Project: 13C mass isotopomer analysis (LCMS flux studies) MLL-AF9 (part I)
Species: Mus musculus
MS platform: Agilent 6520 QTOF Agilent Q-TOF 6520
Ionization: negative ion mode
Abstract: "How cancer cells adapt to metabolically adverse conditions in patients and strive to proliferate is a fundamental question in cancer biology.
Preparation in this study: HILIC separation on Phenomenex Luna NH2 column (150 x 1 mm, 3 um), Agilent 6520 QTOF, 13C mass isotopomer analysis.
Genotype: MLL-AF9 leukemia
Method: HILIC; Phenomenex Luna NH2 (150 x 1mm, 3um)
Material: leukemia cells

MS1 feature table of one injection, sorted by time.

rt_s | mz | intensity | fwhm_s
262 | 539.143 | 1.3e3 | 24
263 | 543.104 | 1.4e3 | 17
263 | 408.157 | 1.4e3 | 54
264 | 855.505 | 1.5e3 | 32
264 | 780.502 | 1.3e3 | 25
265 | 359.116 | 3.8e3 | 75
265 | 659.198 | 3.1e3 | 45
265 | 399.052 | 2.4e3 | 97
265 | 480.174 | 2.2e3 | 54
265 | 677.547 | 1.7e3 | 122
266 | 329.094 | 1.4e3 | 17
267 | 211.084 | 2.1e3 | 6
267 | 903.559 | 1.9e3 | 47
267 | 727.544 | 1.8e3 | 70
267 | 690.633 | 1.2e3 | 15
268 | 601.232 | 3.3e3 | 67
268 | 660.200 | 1.6e3 | 55
268 | 527.145 | 1.4e3 | 32
268 | 848.620 | 1.2e3 | 7
269 | 345.098 | 3.1e3 | 28
269 | 793.517 | 2.6e3 | 75
269 | 243.194 | 1.6e3 | 19
269 | 284.266 | 1.4e3 | 84
269 | 207.011 | 1.4e3 | 18
269 | 213.151 | 1.4e3 | 9
269 | 388.818 | 1.2e3 | 7
270 | 345.093 | 2.9e3 | 13
270 | 272.102 | 1.6e3 | 33
271 | 117.034 | 2.8e3 | 27
271 | 832.511 | 1.3e3 | 51
271 | 716.511 | 1.3e3 | 28
271 | 853.276 | 1.3e3 | 46
272 | 371.065 | 5.7e3 | 27
272 | 659.551 | 5.0e3 | 79
272 | 467.158 | 2.9e3 | 19
272 | 527.142 | 1.3e3 | 19
273 | 271.100 | 5.7e3 | 71
273 | 667.188 | 4.0e3 | 22
273 | 369.227 | 1.3e3 | 21
274 | 370.070 | 2.6e3 | 25
274 | 391.048 | 2.4e3 | 25
274 | 741.523 | 1.9e3 | 13
274 | 739.255 | 1.4e3 | 31
275 | 661.541 | 2.2e3 | 57
275 | 907.537 | 1.7e3 | 35
275 | 817.231 | 1.4e3 | 22
276 | 171.058 | 2.8e3 | 29
276 | 882.524 | 1.9e3 | 40
277 | 211.092 | 2.8e3 | 15
277 | 159.101 | 1.9e3 | 30
277 | 129.055 | 1.5e3 | 27
278 | 211.089 | 3.0e3 | 11
278 | 287.098 | 1.5e3 | 35
278 | 199.167 | 1.5e3 | 14
278 | 719.215 | 1.5e3 | 15
279 | 779.490 | 1.7e3 | 16
280 | 544.448 | 3.0e3 | 73
280 | 171.135 | 2.5e3 | 10
281 | 717.436 | 2.7e3 | 24
281 | 631.504 | 1.4e3 | 47
282 | 881.523 | 3.4e3 | 40
282 | 501.414 | 3.1e3 | 43
282 | 752.528 | 2.2e3 | 20
282 | 369.237 | 1.3e3 | 19
283 | 147.044 | 4.0e3 | 27
283 | 831.503 | 2.4e3 | 51
283 | 778.529 | 1.6e3 | 15
283 | 546.448 | 1.5e3 | 65
283 | 819.530 | 1.5e3 | 12
283 | 117.072 | 1.3e3 | 29
283 | 390.823 | 1.2e3 | 36
284 | 271.151 | 1.8e3 | 19
285 | 171.100 | 1.7e3 | 17
286 | 171.137 | 2.4e3 | 178
287 | 786.518 | 1.3e3 | 48
288 | 817.535 | 3.3e3 | 52
288 | 527.316 | 1.8e3 | 39
290 | 396.086 | 2.9e3 | 15
291 | 819.525 | 1.8e3 | 44
291 | 717.432 | 1.6e3 | 6
292 | 61.988 | 3.5e3 | 23
293 | 768.541 | 1.7e3 | 15
294 | 824.560 | 3.4e3 | 40
294 | 145.086 | 2.9e3 | 30
294 | 129.091 | 2.7e3 | 44
294 | 779.523 | 1.9e3 | 42
294 | 307.111 | 1.7e3 | 37
296 | 818.532 | 2.7e3 | 48
296 | 546.127 | 2.1e3 | 26
296 | 621.294 | 1.5e3 | 55
297 | 130.081 | 1.9e3 | 18
297 | 780.523 | 1.8e3 | 45
298 | 752.516 | 4.0e3 | 31
298 | 619.288 | 3.6e3 | 38
298 | 468.151 | 3.4e3 | 26
299 | 867.542 | 3.1e3 | 15
299 | 754.516 | 2.1e3 | 40
299 | 886.544 | 2.0e3 | 22
299 | 211.090 | 1.4e3 | 7
300 | 724.505 | 2.3e3 | 38
300 | 662.227 | 2.2e3 | 27
300 | 281.247 | 1.9e3 | 28
300 | 728.553 | 1.6e3 | 91
300 | 709.615 | 1.5e3 | 16
300 | 826.558 | 1.4e3 | 32
300 | 673.484 | 1.3e3 | 22
301 | 620.290 | 1.4e3 | 36
302 | 465.159 | 4.9e3 | 25
302 | 891.477 | 1.4e3 | 37
303 | 867.540 | 3.2e3 | 44
303 | 660.552 | 1.9e3 | 13
303 | 255.113 | 1.5e3 | 31
303 | 572.465 | 1.4e3 | 39
304 | 722.505 | 3.7e3 | 38
304 | 778.525 | 3.5e3 | 49
304 | 595.287 | 2.2e3 | 40
304 | 753.522 | 2.0e3 | 53
304 | 663.232 | 1.4e3 | 8
305 | 810.515 | 2.3e3 | 40
305 | 289.057 | 1.8e3 | 15
305 | 583.324 | 1.5e3 | 37
306 | 598.306 | 3.5e3 | 39
306 | 585.334 | 1.9e3 | 25
307 | 709.610 | 1.7e3 | 16
307 | 88.040 | 1.6e3 | 25
308 | 764.540 | 3.5e3 | 15
308 | 570.464 | 3.4e3 | 51
308 | 836.530 | 3.1e3 | 37
308 | 841.545 | 1.9e3 | 105
308 | 811.490 | 1.5e3 | 20
308 | 466.153 | 1.5e3 | 24
308 | 321.084 | 1.5e3 | 25
309 | 797.521 | 4.2e3 | 46
309 | 661.545 | 1.4e3 | 5
310 | 239.075 | 2.2e3 | 57
310 | 782.499 | 2.1e3 | 41
310 | 128.035 | 1.8e3 | 25
310 | 711.623 | 1.7e3 | 32
310 | 130.085 | 1.4e3 | 6
311 | 688.551 | 3.8e3 | 34
312 | 141.016 | 1.5e3 | 231
312 | 866.545 | 1.3e3 | 23
313 | 216.035 | 1.5e3 | 36
314 | 781.490 | 4.7e3 | 36
314 | 149.986 | 2.0e3 | 21
314 | 214.064 | 1.9e3 | 18
314 | 799.531 | 1.6e3 | 46
314 | 216.038 | 1.3e3 | 12
315 | 327.034 | 2.0e3 | 7
315 | 266.055 | 1.6e3 | 12
316 | 264.057 | 4.0e3 | 28
316 | 649.298 | 1.9e3 | 37
316 | 98.006 | 1.7e3 | 25
316 | 443.232 | 1.5e3 | 13
317 | 204.983 | 1.6e3 | 23
317 | 557.309 | 1.5e3 | 36
318 | 169.006 | 5.4e3 | 27
318 | 795.507 | 3.0e3 | 35
318 | 723.506 | 1.8e3 | 42
318 | 345.090 | 1.8e3 | 42
318 | 170.075 | 1.6e3 | 29
320 | 686.476 | 3.0e3 | 78
321 | 673.481 | 1.6e3 | 56
321 | 326.034 | 1.3e3 | 118
321 | 176.042 | 1.2e3 | 10
322 | 800.544 | 2.7e3 | 51
322 | 478.373 | 2.6e3 | 64
322 | 569.272 | 1.8e3 | 22
323 | 479.368 | 3.2e3 | 60
323 | 848.653 | 2.9e3 | 73
323 | 258.921 | 1.5e3 | 34
323 | 850.649 | 1.4e3 | 29
323 | 261.055 | 1.3e3 | 56
324 | 115.074 | 4.7e3 | 24
324 | 847.654 | 2.8e3 | 63
324 | 822.591 | 2.5e3 | 26
324 | 824.555 | 1.6e3 | 8
324 | 698.567 | 1.4e3 | 51
325 | 868.544 | 1.3e3 | 30
326 | 689.558 | 2.1e3 | 50
326 | 136.031 | 1.9e3 | 29
327 | 801.560 | 2.9e3 | 65
327 | 796.524 | 1.3e3 | 16
328 | 570.467 | 1.9e3 | 11
328 | 368.246 | 1.4e3 | 59
329 | 823.602 | 1.3e3 | 8
329 | 230.985 | 1.2e3 | 132
330 | 401.048 | 1.4e3 | 43
331 | 829.284 | 1.6e3 | 167
331 | 866.558 | 1.5e3 | 33
331 | 850.658 | 1.4e3 | 27
332 | 871.550 | 2.5e3 | 63
332 | 546.462 | 1.5e3 | 48
332 | 803.562 | 1.3e3 | 37
333 | 569.272 | 1.7e3 | 31
334 | 660.571 | 3.8e3 | 136
334 | 867.555 | 1.5e3 | 17
335 | 115.072 | 4.2e3 | 40
335 | 657.574 | 3.3e3 | 164
335 | 522.109 | 2.2e3 | 63
336 | 712.491 | 3.5e3 | 80
338 | 289.060 | 1.9e3 | 23
338 | 227.199 | 1.5e3 | 28
338 | 758.556 | 1.4e3 | 40
338 | 116.062 | 1.3e3 | 11
339 | 777.550 | 2.7e3 | 80
340 | 717.435 | 5.4e3 | 59
340 | 690.523 | 1.7e3 | 19
340 | 274.051 | 1.3e3 | 34
341 | 679.545 | 1.5e3 | 123
342 | 465.154 | 3.9e3 | 22
342 | 765.551 | 2.9e3 | 67
342 | 579.078 | 2.0e3 | 79
344 | 558.464 | 3.3e3 | 63
344 | 802.559 | 2.8e3 | 80
344 | 822.585 | 2.2e3 | 14
344 | 688.589 | 1.3e3 | 17
345 | 327.031 | 2.4e3 | 162
345 | 261.056 | 1.6e3 | 41
345 | 744.526 | 1.3e3 | 39
345 | 631.501 | 1.2e3 | 8
346 | 718.437 | 2.5e3 | 50
346 | 466.164 | 1.7e3 | 8
346 | 872.553 | 1.3e3 | 58
346 | 645.459 | 1.3e3 | 118
347 | 517.148 | 1.6e3 | 199
348 | 743.515 | 3.1e3 | 31
348 | 596.470 | 2.5e3 | 43
348 | 557.308 | 1.5e3 | 27
348 | 388.827 | 1.2e3 | 17
349 | 762.539 | 2.8e3 | 4
351 | 559.468 | 1.4e3 | 53
352 | 661.554 | 2.1e3 | 19
352 | 690.513 | 1.7e3 | 22
352 | 804.558 | 1.3e3 | 17
353 | 670.605 | 2.2e3 | 172
353 | 515.278 | 1.5e3 | 218
353 | 130.085 | 1.4e3 | 28
354 | 820.634 | 1.9e3 | 19
354 | 395.091 | 1.5e3 | 48
355 | 717.519 | 4.3e3 | 61
355 | 850.662 | 1.3e3 | 18
356 | 824.478 | 4.2e3 | 65
356 | 841.572 | 2.2e3 | 56
357 | 820.546 | 2.0e3 | 19
357 | 867.588 | 1.2e3 | 14
358 | 826.482 | 3.2e3 | 57
359 | 845.564 | 2.8e3 | 153
359 | 560.463 | 1.6e3 | 57
360 | 822.586 | 1.7e3 | 14
360 | 799.540 | 1.3e3 | 42
360 | 744.533 | 1.3e3 | 10
361 | 74.025 | 1.3e3 | 33
363 | 445.130 | 1.8e3 | 52
364 | 840.451 | 1.5e3 | 46
365 | 842.547 | 3.9e3 | 35
365 | 909.552 | 3.8e3 | 97
365 | 762.529 | 2.4e3 | 41
365 | 825.483 | 2.2e3 | 60
365 | 847.540 | 1.9e3 | 37
365 | 713.497 | 1.7e3 | 80
366 | 208.065 | 5.7e3 | 24
366 | 172.097 | 1.4e3 | 18
366 | 733.546 | 1.3e3 | 43
367 | 866.589 | 1.5e3 | 55
368 | 840.554 | 3.9e3 | 162
368 | 702.550 | 1.6e3 | 62
370 | 388.825 | 1.9e3 | 17
371 | 910.552 | 2.3e3 | 42
372 | 848.637 | 1.9e3 | 15
372 | 827.479 | 1.6e3 | 24
373 | 743.534 | 3.3e3 | 77
373 | 821.629 | 1.3e3 | 15
374 | 842.561 | 4.4e3 | 17
374 | 687.608 | 2.2e3 | 90
375 | 327.029 | 1.9e3 | 8
375 | 172.098 | 1.4e3 | 4
377 | 235.180 | 2.6e3 | 101
378 | 600.233 | 2.5e3 | 88
378 | 388.829 | 1.5e3 | 11
379 | 390.825 | 1.5e3 | 48
380 | 821.529 | 2.8e3 | 48
380 | 321.074 | 2.2e3 | 41
380 | 763.566 | 1.5e3 | 13
380 | 744.541 | 1.5e3 | 25
382 | 467.165 | 1.5e3 | 21
383 | 193.057 | 1.4e3 | 27
384 | 407.155 | 2.2e3 | 55
384 | 166.020 | 2.0e3 | 9
384 | 821.641 | 1.3e3 | 6
385 | 242.175 | 3.6e3 | 14
385 | 401.050 | 1.4e3 | 48
388 | 395.092 | 1.9e3 | 74
390 | 843.568 | 3.3e3 | 4
390 | 826.501 | 2.1e3 | 7
390 | 193.062 | 1.7e3 | 16
390 | 271.150 | 1.2e3 | 21
391 | 424.789 | 1.6e3 | 95
392 | 479.173 | 2.3e3 | 90
392 | 135.038 | 2.0e3 | 19
392 | 154.945 | 1.3e3 | 61
393 | 796.536 | 3.8e3 | 70
393 | 850.495 | 3.6e3 | 66
393 | 844.569 | 2.3e3 | 15
393 | 345.104 | 2.0e3 | 7
394 | 285.098 | 5.6e3 | 101
394 | 390.826 | 1.5e3 | 75
394 | 601.233 | 1.3e3 | 89
395 | 599.231 | 4.5e3 | 85
395 | 202.107 | 1.2e3 | 15
396 | 128.035 | 2.8e3 | 53
396 | 268.076 | 2.3e3 | 28
396 | 826.520 | 1.8e3 | 20
397 | 407.156 | 2.3e3 | 37
397 | 821.627 | 1.8e3 | 9
397 | 227.199 | 1.7e3 | 42
397 | 241.119 | 1.4e3 | 14
397 | 422.792 | 1.2e3 | 42
398 | 851.500 | 1.9e3 | 75
399 | 303.051 | 2.0e3 | 31
399 | 172.958 | 1.7e3 | 21
400 | 525.142 | 1.5e3 | 96
400 | 866.465 | 1.5e3 | 49
401 | 466.165 | 2.7e3 | 20
401 | 256.235 | 1.3e3 | 49
402 | 847.650 | 2.4e3 | 46
402 | 223.026 | 1.3e3 | 18
403 | 690.634 | 1.2e3 | 71
404 | 131.054 | 2.9e3 | 50
404 | 321.074 | 2.2e3 | 46
404 | 822.609 | 2.0e3 | 8
405 | 172.097 | 4.2e3 | 11
405 | 852.496 | 2.7e3 | 65
405 | 289.058 | 2.1e3 | 106
407 | 176.043 | 1.9e3 | 47
409 | 744.546 | 1.4e3 | 49
410 | 667.599 | 1.7e3 | 97
411 | 135.033 | 1.6e3 | 32
411 | 388.826 | 1.5e3 | 56
412 | 197.081 | 1.6e3 | 8
412 | 777.562 | 1.2e3 | 6
413 | 146.081 | 1.9e3 | 45
413 | 770.530 | 1.3e3 | 24
413 | 800.522 | 1.3e3 | 25
414 | 121.029 | 2.4e3 | 58
415 | 345.093 | 2.3e3 | 9
415 | 193.052 | 1.3e3 | 53
416 | 280.982 | 1.2e3 | 27
417 | 345.099 | 1.7e3 | 11
417 | 268.078 | 1.6e3 | 6
417 | 227.200 | 1.5e3 | 54
418 | 271.098 | 3.5e3 | 40
418 | 177.024 | 2.9e3 | 10
418 | 391.287 | 2.2e3 | 127
419 | 261.056 | 1.6e3 | 66
420 | 803.545 | 2.7e3 | 34
420 | 275.102 | 1.5e3 | 10
420 | 893.493 | 1.4e3 | 32
421 | 666.597 | 3.1e3 | 198
422 | 826.568 | 1.4e3 | 7
422 | 173.116 | 1.3e3 | 21
425 | 636.212 | 4.5e3 | 359
426 | 822.621 | 2.4e3 | 13
426 | 466.163 | 2.1e3 | 16
426 | 728.535 | 1.2e3 | 13
427 | 300.041 | 1.4e3 | 8
428 | 207.068 | 4.5e3 | 328
428 | 720.492 | 1.8e3 | 103
429 | 638.208 | 2.4e3 | 372
431 | 467.160 | 1.3e3 | 15
432 | 910.550 | 1.9e3 | 38
432 | 823.641 | 1.5e3 | 19
433 | 762.515 | 3.2e3 | 88
433 | 294.070 | 2.7e3 | 32
433 | 152.001 | 1.5e3 | 16
434 | 889.570 | 1.7e3 | 25
434 | 788.532 | 1.7e3 | 40
434 | 158.083 | 1.3e3 | 12
434 | 688.612 | 1.2e3 | 114
434 | 679.536 | 1.2e3 | 19
435 | 844.584 | 2.5e3 | 57
435 | 196.027 | 2.2e3 | 21
435 | 667.598 | 1.8e3 | 87
435 | 536.503 | 1.7e3 | 61
435 | 910.566 | 1.5e3 | 17
436 | 828.567 | 1.6e3 | 19
438 | 763.523 | 1.7e3 | 88
438 | 781.535 | 1.3e3 | 23
439 | 316.115 | 3.8e3 | 33
440 | 822.638 | 3.5e3 | 46
440 | 750.550 | 2.0e3 | 26
440 | 172.061 | 1.3e3 | 27
441 | 855.557 | 3.0e3 | 39
441 | 806.516 | 2.6e3 | 12
442 | 820.635 | 4.0e3 | 52
442 | 695.175 | 2.2e3 | 219
442 | 828.582 | 1.7e3 | 12
442 | 748.532 | 1.6e3 | 58
442 | 466.155 | 1.5e3 | 17
442 | 251.099 | 1.3e3 | 12
